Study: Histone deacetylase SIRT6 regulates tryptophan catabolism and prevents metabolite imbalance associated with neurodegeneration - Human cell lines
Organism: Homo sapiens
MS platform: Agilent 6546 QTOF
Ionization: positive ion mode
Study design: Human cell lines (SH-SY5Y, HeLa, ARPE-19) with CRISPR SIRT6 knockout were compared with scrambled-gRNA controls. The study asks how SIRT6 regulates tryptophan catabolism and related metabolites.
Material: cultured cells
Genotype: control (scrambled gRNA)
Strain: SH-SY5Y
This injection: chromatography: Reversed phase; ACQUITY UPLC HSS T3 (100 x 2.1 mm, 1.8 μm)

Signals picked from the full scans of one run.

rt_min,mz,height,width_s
1.83,214.011,1.6e5,5
1.83,158.044,1.5e5,5
1.83,134.045,1.5e5,6
1.83,277.977,1.3e5,5
1.85,131.118,4.6e6,5
1.85,215.016,2.6e6,5
1.85,236.998,9.2e5,5
1.85,150.058,8.3e5,5
1.85,258.980,3.7e5,6
1.85,114.091,2.5e5,5
1.89,130.050,9.2e6,6
1.89,152.032,4.3e6,6
1.89,259.092,9.0e5,5
1.89,174.013,8.3e5,6
1.89,231.972,5.6e5,6
1.89,303.056,5.3e5,5
1.89,325.038,5.0e5,5
1.89,209.990,4.6e5,6
1.89,450.018,2.5e5,6
1.89,382.996,2.3e5,5
1.89,289.930,1.8e5,6
1.89,211.987,1.4e5,6
1.89,471.999,1.3e5,8
1.89,286.027,1.3e5,5
1.89,291.927,1.2e5,6
1.91,281.074,9.0e5,6
1.91,135.003,6.0e5,5
1.91,428.036,2.7e5,6
1.91,702.989,1.4e5,6
1.91,192.961,1.3e5,6
1.91,388.022,1.2e5,10
1.94,344.058,6.4e5,5
1.94,508.002,5.9e5,8
1.94,322.076,2.4e5,5
1.94,366.040,2.1e5,6
1.94,630.069,1.5e5,9
1.94,652.051,1.4e5,11
1.96,529.984,6.9e5,15
1.96,327.079,4.2e5,6
1.96,212.052,3.4e5,5
1.96,305.097,1.7e5,5
1.98,184.073,1.1e6,11
1.98,147.076,9.8e5,26
1.98,349.061,1.1e5,6
1.98,120.065,1.1e5,34
2.00,551.966,6.3e5,15
2.00,573.948,4.5e5,13
2.00,595.929,3.1e5,13
2.00,484.275,1.2e5,8
2.02,653.888,1.6e5,11
2.02,129.102,1.3e5,5
2.04,196.865,1.3e5,11
2.04,198.862,1.3e5,11
2.06,256.820,1.3e5,10
2.08,217.068,3.9e5,5
2.10,154.097,2.1e6,5
2.10,167.092,2.9e5,6
2.10,188.175,2.7e5,14
2.10,194.048,1.7e5,5
2.10,347.024,1.5e5,6
2.10,256.081,1.2e5,5
2.12,160.133,2.4e6,4
2.12,141.066,9.4e5,5
2.12,370.052,7.6e5,5
2.12,136.061,3.5e5,5
2.12,392.033,3.0e5,5
2.14,348.070,1.8e6,6
2.14,332.561,6.0e5,5
2.14,178.992,1.2e5,6
2.16,664.116,4.3e6,5
2.16,686.098,2.8e6,5
2.16,708.079,1.0e6,5
2.16,101.003,7.8e5,6
2.16,196.100,4.4e5,5
2.16,697.088,3.6e5,5
2.16,675.106,3.4e5,5
2.16,766.037,2.4e5,6
2.16,686.598,2.3e5,5
2.16,189.123,1.5e5,5
2.16,162.076,1.3e5,5
2.19,118.087,3.5e7,6
2.19,72.081,7.7e6,5
2.19,140.068,1.1e6,6
2.19,123.055,9.1e5,8
2.19,148.096,4.5e5,5
2.19,145.037,2.5e5,6
2.19,162.050,2.4e5,4
2.19,361.182,1.6e5,5
2.19,217.129,1.1e5,5
2.21,338.101,5.8e5,5
2.21,192.159,3.4e5,8
2.21,200.175,3.3e5,10
2.21,360.082,1.4e5,4
2.21,203.138,1.3e5,4
2.23,308.092,1.5e7,8
2.23,204.123,1.0e7,5
2.23,150.058,9.1e6,8
2.23,615.173,2.2e6,5
2.23,170.081,1.7e6,8
2.23,133.031,3.9e5,8
2.23,230.186,2.4e5,6
2.23,104.053,2.0e5,8
2.25,182.082,1.1e7,8
2.25,613.158,2.8e6,8
2.25,637.155,7.2e5,6
2.25,920.241,6.0e5,5
2.25,165.054,3.9e5,6
2.25,942.223,3.4e5,6
2.25,363.154,3.4e5,5
2.25,268.103,2.8e5,6
2.25,136.075,2.6e5,6
2.25,313.175,1.9e5,6
2.25,320.090,1.8e5,6
2.25,261.144,1.7e5,8
2.25,198.087,1.6e5,6
2.25,219.097,1.3e5,5
2.25,156.076,1.3e5,11
2.25,213.123,1.2e5,6
2.27,964.204,1.5e5,8
2.29,330.072,2.4e6,10
2.29,132.161,1.1e6,5
2.29,635.140,1.0e6,9
2.29,307.083,9.1e5,9
2.29,657.121,3.0e5,6
2.29,346.046,1.8e5,9
2.29,152.031,1.5e5,10
2.29,659.136,1.5e5,6
2.29,859.049,1.3e5,6
2.31,204.063,4.1e5,10
2.31,352.054,3.7e5,8
2.31,679.103,1.4e5,8
2.33,529.984,3.3e5,11
2.33,551.965,2.4e5,13
2.33,374.036,1.8e5,14
2.33,162.112,1.8e5,5
2.35,169.058,1.8e5,16
2.35,639.096,1.7e5,10
2.35,573.947,1.2e5,10
2.37,132.104,3.9e7,20
2.37,86.097,1.3e7,13
2.37,133.106,1.3e7,10
2.37,154.084,3.0e6,10
2.37,176.065,1.0e6,9
2.37,263.196,1.0e6,6
2.37,285.178,9.5e5,8
2.37,329.142,5.0e5,6
2.37,184.073,2.4e5,18
2.37,146.165,1.2e5,10
2.39,170.057,2.5e5,9
2.39,234.024,2.2e5,14
2.39,203.052,1.6e5,48
2.39,387.100,1.4e5,6
2.42,132.233,1.8e5,15
2.46,162.997,5.8e5,5
2.46,316.073,3.3e5,6
2.46,101.023,2.7e5,6
2.46,303.005,1.9e5,5
2.46,141.015,1.7e5,5
2.46,282.190,1.5e5,5
2.46,324.987,1.4e5,5
2.48,173.078,2.5e5,5
2.50,262.164,4.1e5,6
2.50,185.041,1.5e5,5
2.52,146.081,2.3e5,6
2.52,168.063,1.9e5,6
2.52,307.082,1.6e5,24
2.54,218.139,2.2e7,8
2.54,240.120,2.7e5,6
2.54,294.154,1.3e5,6
2.54,148.060,1.3e5,69
2.60,350.101,3.1e5,5
2.65,262.164,6.3e5,6
2.67,294.154,3.4e5,6
2.67,221.092,2.8e5,5
2.67,316.136,1.3e5,6
2.69,203.007,1.5e5,6
2.71,122.096,5.5e5,6
2.75,138.906,1.3e5,40
2.77,271.074,6.2e5,13
2.77,80.948,3.6e5,41
2.77,82.945,1.2e5,53
2.83,210.196,3.3e5,8
2.92,177.102,3.8e5,6
2.92,160.075,1.6e5,6
2.98,247.128,6.1e5,6
2.98,186.112,1.5e5,6
3.06,162.112,1.4e5,6
3.13,157.083,2.5e5,5
3.21,115.039,5.8e6,6
3.21,155.031,1.9e6,6
3.21,309.055,1.3e6,5
3.21,177.013,1.2e6,6
3.21,87.044,1.1e6,6
3.21,133.049,1.1e6,6
3.21,331.037,7.6e5,6
3.21,140.068,3.6e5,10
3.21,353.019,2.4e5,8
3.21,463.078,2.2e5,5
3.21,692.955,1.2e5,8
3.25,199.057,1.4e5,5
